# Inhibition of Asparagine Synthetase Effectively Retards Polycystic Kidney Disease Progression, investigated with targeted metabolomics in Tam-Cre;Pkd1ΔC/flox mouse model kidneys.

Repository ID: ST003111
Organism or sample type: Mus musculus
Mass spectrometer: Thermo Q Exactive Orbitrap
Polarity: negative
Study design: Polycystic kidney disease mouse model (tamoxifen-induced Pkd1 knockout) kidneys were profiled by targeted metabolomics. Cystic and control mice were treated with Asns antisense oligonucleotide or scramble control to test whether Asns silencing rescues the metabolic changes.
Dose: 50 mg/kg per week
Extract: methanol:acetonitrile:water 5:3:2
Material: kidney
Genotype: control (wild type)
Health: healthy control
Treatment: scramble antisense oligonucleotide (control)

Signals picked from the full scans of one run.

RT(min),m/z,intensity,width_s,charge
1.87,340.002,2.9e5,4,-
1.87,194.906,2.6e5,5,-
1.87,301.158,2.2e5,1,-
1.87,305.033,1.9e5,8,1
1.87,276.054,1.8e5,5,-
1.87,341.000,1.2e5,4,-
1.87,337.009,9.5e4,3,-
1.87,527.680,8.8e4,2,-
1.87,281.122,6.5e4,1,-
1.87,381.048,6.0e4,3,-
1.87,201.906,6.0e4,4,-
1.87,286.083,6.9e5,6,1
1.87,221.067,6.7e5,5,-
1.87,127.001,6.4e5,2,-
1.87,302.073,6.0e5,5,-
1.87,553.338,3.8e5,1,1
1.87,412.966,3.2e5,1,-
1.87,267.073,2.7e5,5,-
1.87,326.122,2.3e5,2,1
1.87,327.164,2.1e5,2,-
1.87,368.977,1.8e5,1,-
1.87,321.081,1.3e5,4,-
1.87,230.122,1.2e5,1,-
1.87,261.026,1.2e5,2,-
1.87,307.065,1.1e5,4,-
1.87,183.103,1.1e5,2,-
1.87,99.045,9.6e4,14,-
1.87,333.156,9.5e4,4,-
1.87,283.155,8.5e4,3,-
1.87,242.074,7.5e4,6,-
1.87,458.812,7.3e4,1,-
1.87,278.051,7.1e4,5,-
1.87,161.936,6.7e4,12,-
1.87,267.160,6.5e4,4,-
1.87,383.010,6.2e4,6,-
1.87,251.113,6.1e4,8,-
1.87,353.070,6.0e4,4,-
1.88,237.117,1.3e5,1,-
1.88,155.071,1.0e5,8,-
1.88,321.156,8.9e4,3,-
1.88,113.061,8.6e4,6,-
1.88,474.825,6.8e4,1,-
1.88,146.025,4.2e5,2,-
1.88,485.682,2.0e5,1,-
1.88,473.682,1.1e5,1,-
1.88,360.065,6.3e4,4,-
1.88,293.143,5.3e5,1,1
1.88,315.145,1.2e5,6,-
1.88,293.179,1.1e5,5,-
1.88,320.190,9.0e4,1,-
1.88,379.216,6.4e4,2,-
1.89,436.283,4.0e5,4,1
1.89,211.134,1.8e5,2,-
1.89,515.681,1.8e5,2,-
1.89,135.045,1.6e5,2,-
1.89,573.292,9.7e4,1,-
1.89,353.179,9.4e4,2,-
1.89,355.195,7.7e4,4,-
1.89,263.169,7.6e4,1,-
1.89,646.334,6.1e4,2,-
1.89,315.181,5.3e5,2,-
1.89,201.113,2.1e5,2,-
1.89,343.158,9.1e4,2,-
1.89,305.161,8.4e4,6,-
1.89,276.172,6.8e4,1,-
1.89,453.234,5.9e4,1,-
1.90,201.150,2.3e5,3,-
1.90,482.261,2.1e5,2,-
1.90,310.164,1.1e5,2,-
1.90,504.309,1.0e5,2,-
1.90,632.318,9.3e4,1,-
1.90,660.350,8.7e4,1,-
1.90,628.362,8.3e4,2,-
1.90,193.087,7.9e4,3,-
1.90,153.092,7.6e4,2,-
1.90,299.113,7.5e4,4,-
1.90,255.010,6.0e4,1,-
1.90,182.989,2.5e5,5,-
1.90,283.137,2.1e5,2,-
1.90,304.213,1.7e5,1,-
1.90,636.261,1.7e5,2,-
1.90,342.101,1.4e5,2,-
1.90,135.045,1.3e5,1,-
1.90,403.234,1.3e5,2,-
1.90,580.326,1.0e5,2,-
1.90,554.302,9.7e4,2,-
1.90,197.118,8.2e4,2,-
1.90,251.202,8.1e4,1,-
1.90,286.202,7.8e4,1,-
1.90,290.197,7.1e4,1,-
1.90,225.150,6.9e4,2,-
1.90,186.122,6.7e4,1,-
1.90,335.171,6.2e4,2,-
1.91,161.100,6.0e5,9,-
1.91,246.153,2.4e5,1,-
1.91,540.331,1.5e5,2,-
1.91,159.939,1.4e5,12,-
1.91,329.233,1.2e5,2,-
1.91,796.516,1.2e5,1,-
1.91,526.315,8.3e4,2,-
1.91,349.187,7.1e4,2,-
1.91,361.010,6.3e4,3,-
1.91,165.041,7.1e5,2,-
1.91,534.984,2.7e5,1,-
1.91,345.172,2.4e5,2,-
1.91,506.989,1.1e5,1,-
1.91,357.174,8.2e4,1,-
1.91,211.046,7.1e4,1,-
1.91,418.227,7.0e4,1,-
1.92,289.184,4.0e5,2,1
1.92,225.062,2.5e5,2,-
1.92,661.367,1.6e5,2,1
1.92,555.376,9.9e4,1,-
1.92,301.129,9.9e4,4,-
1.92,78.919,5.8e5,9,-
1.92,377.110,3.9e5,2,-
1.92,263.165,3.8e5,1,-
1.92,309.153,3.8e5,2,1
1.92,253.051,3.1e5,1,-
1.92,307.159,1.7e5,1,-
1.92,476.979,1.6e5,1,-
1.92,254.176,7.7e4,3,-
1.92,595.289,5.5e5,2,1
1.92,283.104,5.5e5,8,-
1.92,540.367,4.8e5,3,1
1.92,244.138,3.7e5,3,-
1.92,526.352,2.5e5,3,-
1.92,505.233,2.0e5,1,-
1.92,397.078,2.0e5,1,-
1.92,479.301,1.8e5,1,-
1.92,68.810,1.6e5,1,-
1.92,520.268,1.5e5,2,-
1.92,604.362,1.4e5,2,-
1.92,433.244,1.2e5,2,1
1.92,223.028,7.6e4,2,-
1.92,79.958,6.6e4,3,-
1.92,389.237,6.5e4,12,-
1.93,129.092,4.2e5,4,-
1.93,216.854,3.8e5,4,-
1.93,365.073,3.5e5,1,-
1.93,587.307,3.3e5,1,1
1.93,568.268,3.2e5,1,1
1.93,239.068,2.7e5,2,-
1.93,266.148,2.4e5,1,-
1.93,255.066,2.2e5,1,-
1.93,249.150,1.9e5,1,-
1.93,333.135,1.8e5,1,-
1.93,253.093,1.4e5,9,-
1.93,313.115,1.3e5,7,-
1.93,66.287,1.3e5,1,-
1.93,217.854,1.1e5,2,-
1.93,365.140,1.1e5,1,-
1.93,419.229,1.1e5,3,-
1.93,719.214,9.2e4,1,-
1.93,238.913,6.4e4,4,-
1.93,568.362,4.1e5,4,1
1.93,79.957,1.8e5,4,-
1.93,144.046,1.5e5,2,-
1.93,475.698,1.1e5,1,-
1.93,238.102,8.5e4,8,-
1.93,331.176,8.1e4,13,-
1.93,444.243,7.7e4,1,-
1.93,373.223,6.2e4,1,-
1.94,321.174,5.3e5,1,-
1.94,275.169,4.6e5,2,-
1.94,359.187,2.0e5,3,-
1.94,321.211,8.5e4,2,-
1.94,183.012,8.5e4,1,-
1.94,527.355,6.7e4,2,-
1.94,452.279,6.4e4,3,-
1.94,420.243,7.3e5,2,1
1.94,323.169,4.6e5,2,1
1.94,391.125,4.3e5,2,1
1.94,253.145,4.2e5,2,-
1.94,359.066,3.9e5,8,-
1.94,621.305,3.3e5,1,1
1.94,603.376,1.4e5,1,-
1.94,675.382,1.3e5,2,-
1.94,239.093,1.0e5,3,-
1.94,583.407,9.6e4,1,-
1.94,676.384,9.5e4,2,-
1.94,373.203,9.1e4,2,-
1.94,403.197,9.0e4,2,-
1.94,270.207,8.9e4,3,-
1.94,72.800,7.8e4,1,-
1.94,162.104,6.2e4,8,-
1.95,507.273,6.2e5,2,1
1.95,243.160,4.1e5,2,-
1.95,531.273,3.8e5,2,1
1.95,496.268,3.1e5,1,-
1.95,161.914,1.5e5,9,-
1.95,77.792,1.4e5,1,-
1.95,645.305,1.3e5,2,-
1.95,655.198,1.3e5,1,-
1.95,527.782,1.3e5,1,-
1.95,459.260,9.3e4,2,-
1.95,287.186,8.5e4,4,-
1.95,607.198,8.0e4,1,-
1.95,411.094,4.9e5,2,1
1.95,379.156,2.2e5,2,-
